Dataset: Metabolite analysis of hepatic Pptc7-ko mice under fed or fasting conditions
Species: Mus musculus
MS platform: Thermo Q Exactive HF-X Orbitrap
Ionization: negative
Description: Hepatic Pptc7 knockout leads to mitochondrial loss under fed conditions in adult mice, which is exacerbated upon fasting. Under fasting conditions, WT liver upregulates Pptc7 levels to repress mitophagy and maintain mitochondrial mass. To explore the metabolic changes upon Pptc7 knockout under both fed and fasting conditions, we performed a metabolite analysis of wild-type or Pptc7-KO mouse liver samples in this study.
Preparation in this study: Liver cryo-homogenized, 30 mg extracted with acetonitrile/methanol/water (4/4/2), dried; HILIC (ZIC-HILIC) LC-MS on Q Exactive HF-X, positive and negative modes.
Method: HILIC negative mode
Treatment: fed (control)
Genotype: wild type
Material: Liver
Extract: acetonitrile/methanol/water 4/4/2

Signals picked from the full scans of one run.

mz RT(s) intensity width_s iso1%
95.013 557 2.4e6 15 6
141.004 557 1.1e6 10 -
99.008 557 1.1e6 6 -
225.061 557 7.8e5 15 -
149.045 558 3.6e6 17 -
308.099 558 2.3e6 4 10
125.023 558 2.1e6 11 10
162.048 558 1.8e6 16 -
218.033 558 1.7e6 19 23
359.015 558 1.4e6 49 -
222.061 558 1.4e6 16 -
321.080 558 9.7e5 19 13
359.119 558 8.5e5 12 -
321.068 558 5.7e5 15 36
177.040 558 5.3e5 23 -
221.012 558 4.7e5 17 -
159.029 558 1.1e6 6 -
72.992 558 5.1e5 17 -
114.027 559 2.5e6 15 4
102.027 559 1.1e6 18 -
196.061 559 7.3e5 5 -
97.028 559 7.2e5 17 -
241.081 559 6.5e5 15 -
222.134 559 1.3e6 8 12
87.008 560 2.9e6 19 6
166.017 560 1.6e6 3 -
217.082 560 7.2e5 4 -
94.980 561 1.9e6 5 -
204.087 561 1.4e6 4 -
374.992 562 1.3e6 49 13
230.114 562 6.1e5 7 -
124.006 562 2.1e6 3 -
146.045 563 4.2e6 3 6
219.977 563 7.5e5 39 -
185.021 563 2.6e6 4 5
308.099 563 1.5e6 4 -
120.037 563 1.2e6 27 -
338.056 563 7.6e5 5 12
141.126 563 4.9e5 5 -
262.070 564 1.5e6 5 9
